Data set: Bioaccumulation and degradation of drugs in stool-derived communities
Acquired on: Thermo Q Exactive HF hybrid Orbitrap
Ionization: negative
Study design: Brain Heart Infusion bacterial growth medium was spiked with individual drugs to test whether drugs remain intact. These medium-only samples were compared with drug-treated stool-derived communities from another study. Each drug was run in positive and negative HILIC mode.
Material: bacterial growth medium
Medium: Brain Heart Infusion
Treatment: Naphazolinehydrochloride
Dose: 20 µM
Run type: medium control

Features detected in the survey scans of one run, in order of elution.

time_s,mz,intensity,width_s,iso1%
160,281.114,1.1e6,2,-
160,156.066,9.7e5,3,-
160,387.061,8.9e5,3,-
160,265.094,8.8e5,2,-
160,191.033,8.3e5,5,-
160,130.061,8.2e5,2,-
160,354.141,7.7e5,2,-
160,383.168,7.6e5,2,-
160,131.034,6.6e5,3,-
160,443.215,5.4e5,2,-
160,424.032,4.9e5,2,-
160,454.205,4.8e5,2,-
160,357.251,4.4e5,3,-
160,410.179,3.7e5,2,-
160,218.103,3.6e5,3,-
160,310.097,3.5e5,4,-
160,219.051,3.2e5,2,-
160,526.253,2.5e5,2,-
160,234.062,2.0e5,5,-
160,110.986,2.0e5,6,-
160,472.241,1.5e5,9,-
160,424.194,1.4e6,2,-
160,227.103,1.4e6,3,-
160,278.981,1.4e6,2,-
160,316.115,1.3e6,2,-
160,626.298,1.3e6,2,27
160,229.046,1.2e6,2,-
160,196.072,9.9e5,2,-
160,410.130,9.7e5,2,-
160,209.066,9.5e5,4,-
160,330.077,9.3e5,2,-
160,262.087,8.8e5,2,-
160,187.941,7.4e5,5,-
160,332.183,6.6e5,2,-
160,329.183,6.4e5,3,-
160,458.188,5.9e5,3,-
160,338.136,5.6e5,2,-
160,284.045,5.1e5,2,-
160,431.215,5.1e5,3,-
160,314.100,4.8e5,2,-
160,232.932,4.5e5,5,-
160,529.264,4.1e5,2,-
160,245.182,3.8e5,3,-
160,486.257,3.7e5,3,-
160,283.152,3.6e5,2,-
160,243.018,3.6e5,3,-
160,89.780,3.2e5,2,-
160,166.017,3.1e5,2,-
160,326.125,2.7e5,3,-
160,362.120,1.4e5,4,-
160,261.979,1.4e5,2,-
161,525.232,1.2e6,2,-
161,504.147,1.2e6,2,-
161,278.125,1.1e6,4,16
161,279.099,1.1e6,3,-
161,560.240,9.4e5,2,-
161,155.046,8.6e5,2,-
161,470.152,8.5e5,2,-
161,130.050,7.6e5,3,-
161,522.231,7.1e5,2,-
161,399.188,6.5e5,2,-
161,284.136,6.5e5,2,-
161,484.215,5.3e5,2,-
161,205.035,5.0e5,5,-
161,498.231,5.0e5,2,-
161,131.045,4.4e5,2,-
161,446.142,4.2e5,2,-
161,121.029,4.0e5,23,-
161,349.162,3.6e5,11,-
161,298.070,3.5e5,2,-
161,200.056,3.3e5,7,-
161,225.007,2.7e5,3,-
161,401.204,2.6e5,7,-
161,246.111,2.4e5,5,-
161,473.225,1.9e5,5,-
161,263.071,1.3e6,2,-
161,315.168,1.2e6,5,-
161,544.263,1.0e6,2,-
161,191.055,9.7e5,3,-
161,371.266,4.9e5,4,-
161,358.125,4.8e5,5,-
161,289.141,3.5e5,3,-
161,573.268,3.5e5,3,-
161,357.142,2.7e5,2,-
161,61.033,2.1e5,2,-
161,526.216,1.2e6,3,28
161,269.137,2.9e5,2,-
161,574.273,2.2e5,5,-
161,112.987,1.8e5,3,-
162,421.183,1.4e6,3,16
162,435.189,1.1e6,3,27
162,292.140,3.5e5,3,-
162,458.226,3.2e5,3,-
162,344.055,2.1e5,2,-
162,170.990,1.4e6,3,-
162,226.039,1.3e6,3,-
162,68.995,9.4e5,16,-
162,298.114,8.7e5,2,-
162,171.077,8.3e5,2,-
162,267.099,8.1e5,3,-
162,259.091,7.1e5,2,-
162,291.092,7.0e5,9,-
162,186.038,6.2e5,3,-
162,317.136,6.0e5,2,-
162,210.991,4.2e5,3,-
162,61.279,3.1e5,5,-
162,61.987,3.0e5,8,-
162,61.278,2.9e5,5,-
162,216.051,2.7e5,5,-
162,276.102,2.6e5,2,-
162,217.976,2.4e5,2,-
162,206.067,2.4e5,2,-
162,155.975,2.3e5,2,-
162,389.205,2.3e5,6,-
162,201.099,2.2e5,2,-
162,260.114,2.1e5,2,-
162,204.051,2.1e5,4,-
162,300.083,1.9e5,3,-
162,117.691,1.8e5,2,-
162,118.411,1.8e5,2,-
162,185.006,1.5e5,3,-
162,413.204,1.5e5,3,-
162,206.049,1.4e5,2,-
163,309.109,1.4e6,2,-
163,256.130,1.2e6,3,-
163,628.311,9.4e5,3,41
163,753.380,8.2e5,3,39
163,331.163,6.5e5,4,-
163,379.173,6.3e5,5,18
163,119.047,4.6e5,3,-
163,375.189,4.2e5,5,-
163,417.199,4.1e5,10,-
163,663.301,3.9e5,2,-
163,111.019,3.2e5,8,-
163,266.078,3.2e5,2,-
163,372.105,3.0e5,2,-
163,258.979,3.0e5,2,-
163,459.210,3.0e5,5,-
163,275.125,2.9e5,8,-
163,313.152,2.5e5,4,-
163,244.046,2.4e5,2,-
163,204.087,2.4e5,3,-
163,134.894,2.0e5,5,-
163,351.087,1.9e5,5,-
163,273.073,1.8e5,3,-
163,276.072,1.8e5,4,-
163,99.008,1.7e5,3,-
163,408.142,1.6e5,3,-
163,252.018,1.6e5,5,-
163,238.003,1.5e5,2,-
163,613.267,1.4e6,2,36
163,369.043,1.4e6,2,12
163,295.094,1.1e6,3,-
163,182.057,8.4e5,2,-
163,476.153,6.9e5,5,17
163,294.110,4.0e5,2,-
163,115.087,2.1e5,2,-
163,542.163,1.7e5,3,-
163,644.328,1.5e5,3,-
163,513.268,1.3e5,4,-
164,489.203,1.1e6,3,23
164,811.422,9.9e5,2,32
164,288.120,7.7e5,2,-
164,385.137,6.6e5,3,-
164,607.214,5.0e5,2,-
164,569.294,4.8e5,2,-
164,866.392,4.6e5,2,-
164,366.131,3.5e5,2,-
164,263.107,3.4e5,2,-
164,660.312,3.1e5,2,-
164,470.190,2.7e5,3,-
164,321.049,2.3e5,5,-
164,357.178,2.2e5,3,-
164,132.066,2.2e5,3,-
164,303.029,2.0e5,2,-
164,416.215,1.3e5,5,-
164,163.024,6.8e5,3,-
164,456.210,4.3e5,3,-
164,494.199,1.7e5,2,-
164,557.222,1.5e5,2,-
164,543.279,1.3e6,2,26
164,371.121,5.9e5,2,-
164,422.178,4.6e5,2,-
164,160.061,4.1e5,3,-
164,478.191,3.6e5,3,-
164,336.121,3.5e5,3,-
164,188.056,3.2e5,2,-
164,330.094,2.9e5,2,-
164,514.252,2.7e5,3,-
164,410.107,2.4e5,2,-
164,625.332,1.9e5,2,-
164,261.073,1.9e5,2,-
164,470.226,1.3e5,3,-
164,273.055,1.3e5,4,-
165,413.070,1.2e6,2,-
165,308.125,8.3e5,2,-
165,317.099,6.2e5,3,-
165,357.251,4.1e5,4,-
165,374.119,3.6e5,3,-
165,241.131,3.3e5,3,-
165,445.194,3.0e5,3,-
165,296.102,2.9e5,2,-
165,216.099,2.6e5,5,-
165,361.173,2.5e5,5,-
165,476.216,2.5e5,2,-
165,566.752,2.1e5,2,-
165,530.247,1.7e5,3,-
165,314.136,1.6e5,3,-
165,210.088,1.1e6,2,10
165,560.258,4.8e5,3,-
165,324.120,2.8e5,3,-
165,261.100,2.7e5,2,-
165,541.263,2.5e5,3,-
165,657.322,2.5e5,3,-
165,197.012,2.1e5,2,-
165,351.141,1.8e5,3,-
166,209.066,1.3e6,3,-
166,685.319,9.2e5,3,72
166,191.011,6.4e5,4,-
166,746.356,5.7e5,3,46
166,341.109,4.9e5,2,-
166,444.210,4.1e5,4,21
166,506.273,3.5e5,2,-
166,420.236,2.2e5,3,-
166,343.235,2.2e5,2,-
166,455.102,2.1e5,2,-
166,355.235,2.0e5,4,-
166,284.137,1.3e6,2,9
166,270.121,5.5e5,2,-
166,251.079,4.8e5,2,-
166,716.348,3.1e5,2,-
166,366.215,2.4e5,2,-
166,583.201,2.2e5,2,-
166,213.088,2.1e5,4,-
166,645.311,2.0e5,3,-
166,307.115,1.9e5,3,-
166,164.076,1.6e5,2,-
166,325.017,1.5e5,2,-
166,414.273,1.4e5,3,-
166,476.236,1.4e5,3,-
167,224.023,6.4e5,3,-
167,166.034,5.2e5,2,-
167,407.168,4.1e5,3,30
167,430.194,4.0e5,5,-
167,500.237,3.0e5,4,36
167,385.257,2.8e5,3,-
167,452.178,2.1e5,2,-
167,163.999,1.9e5,2,-
167,357.106,1.8e5,2,-
167,229.083,1.2e6,3,8
167,320.173,5.2e5,3,-
167,572.116,5.0e5,3,-
167,338.184,4.4e5,3,-
167,263.071,4.0e5,3,-
167,691.235,4.0e5,2,-
167,134.046,3.0e5,11,-
167,224.077,3.0e5,3,-
167,343.162,2.2e5,2,-
167,444.174,1.9e5,2,-
167,421.245,1.7e5,2,-
167,168.981,1.6e5,2,-
167,517.214,1.2e6,3,25
167,504.148,1.0e6,4,24
167,387.189,9.8e5,3,-
167,428.215,6.0e5,3,14
167,402.165,3.3e5,2,-
167,327.168,2.8e5,2,-
167,264.109,2.2e5,4,-
167,339.087,2.0e5,3,-
167,272.125,1.8e5,6,-
167,278.088,1.7e5,2,-
168,292.167,1.4e6,2,14
168,100.933,1.2e6,7,-
168,72.008,6.4e5,2,-
168,431.178,6.3e5,3,-
168,188.104,5.2e5,2,-
168,180.981,4.5e5,3,-
168,315.168,4.0e5,2,-
168,513.232,3.9e5,2,-
168,287.136,3.8e5,4,-
168,447.210,3.7e5,3,-
168,353.183,3.5e5,2,-
168,369.043,3.5e5,2,-
168,180.077,3.4e5,3,-
168,406.183,2.9e5,4,-
168,303.083,2.4e5,2,-
168,101.071,2.1e5,2,-
168,172.022,1.8e5,2,-
168,525.197,1.7e5,2,-
168,74.024,1.5e6,2,-
168,499.253,1.3e6,2,22
168,373.173,1.3e6,5,19
168,253.131,1.0e6,2,-
168,392.114,1.0e6,2,-
168,290.136,8.9e5,3,-
168,238.987,5.1e5,3,-
168,549.088,4.2e5,2,-
168,388.150,3.7e5,2,-
168,105.031,2.4e5,2,-
168,210.007,2.2e5,2,-
168,357.226,2.0e5,6,-
168,278.125,2.0e5,5,-
168,329.110,1.6e5,1,-
168,446.190,1.4e5,2,-
169,403.149,1.1e6,2,-
169,246.109,7.5e5,4,-
169,429.199,7.0e5,2,-
169,586.285,6.6e5,2,-
169,546.735,5.8e5,2,-
169,191.003,4.7e5,5,-
169,604.248,4.5e5,3,31
169,399.054,4.4e5,2,-
169,182.996,4.0e5,3,-
169,132.042,3.5e5,2,-
169,190.280,3.5e5,3,-
169,325.053,3.3e5,2,-
169,295.094,3.0e5,2,-
169,529.263,2.1e5,2,-
169,403.184,1.4e6,6,18
169,87.008,1.1e6,11,-
169,195.992,7.9e5,2,-
169,146.542,5.9e5,2,-
169,201.981,5.7e5,2,-
169,629.309,5.2e5,2,-
169,145.551,5.1e5,2,-
169,502.216,4.9e5,3,-
169,88.987,4.2e5,3,-
169,262.057,4.0e5,3,-
169,345.050,3.7e5,3,-
169,365.157,3.1e5,2,-
169,658.306,3.0e5,2,-
169,405.071,3.0e5,2,-
169,211.001,2.9e5,2,-
169,335.146,2.9e5,2,-
169,268.050,2.7e5,2,-
169,474.221,2.1e5,6,-
169,364.119,1.8e5,5,-
169,147.042,1.4e6,2,-
169,220.082,1.2e6,2,-
169,138.984,1.1e6,2,-
169,183.970,9.3e5,2,-
169,129.019,9.2e5,3,-
169,193.035,7.5e5,5,-
169,315.081,6.8e5,2,-
169,293.099,6.7e5,2,-
169,374.169,6.6e5,2,-
169,383.114,6.3e5,2,-
169,111.019,5.4e5,2,-
169,279.018,5.0e5,2,-
169,253.013,5.0e5,2,-
169,297.086,4.9e5,2,-
169,676.308,3.8e5,2,-
169,95.024,3.8e5,2,-
169,419.131,3.3e5,2,-
169,198.991,3.2e5,2,-
169,71.013,2.4e5,3,-
169,261.073,2.4e5,3,-
169,148.061,2.3e5,2,-
169,199.072,2.2e5,3,-
169,94.994,1.9e5,3,-
169,111.029,1.8e5,4,-
170,239.077,1.3e6,2,-
170,280.104,1.2e6,3,-
170,417.163,1.0e6,2,-
170,389.168,6.6e5,4,-
170,345.142,5.2e5,5,-
170,602.195,4.3e5,2,-
170,289.068,4.3e5,1,-
170,191.035,4.2e5,5,-
170,443.080,3.5e5,2,-
170,382.173,2.1e5,3,-
170,174.088,1.2e6,2,-
170,456.210,7.7e5,3,-
170,343.210,5.4e5,3,-
170,337.126,3.0e5,4,-
170,190.035,2.7e5,4,-
170,299.136,1.9e5,5,-
171,318.131,1.3e6,3,20
171,393.152,7.6e5,4,-
171,202.083,6.7e5,2,-
171,308.099,5.3e5,2,-
171,574.213,2.2e5,3,-
171,523.325,1.2e6,3,30
171,171.006,7.6e5,2,-
171,276.120,6.2e5,4,-
171,170.976,5.5e5,2,-
171,293.049,4.8e5,2,-
171,329.220,4.1e5,6,-
171,235.076,4.0e5,2,-
171,324.168,3.7e5,3,-
171,215.033,3.0e5,3,-
171,343.235,2.7e5,3,-
171,504.232,2.6e5,2,-
171,201.135,2.5e5,1,-
171,711.406,2.2e5,2,-
171,289.124,1.9e5,4,-
171,561.215,1.7e5,2,-
172,210.991,1.3e6,2,-
172,315.204,8.9e5,3,17
172,511.098,5.4e5,1,-
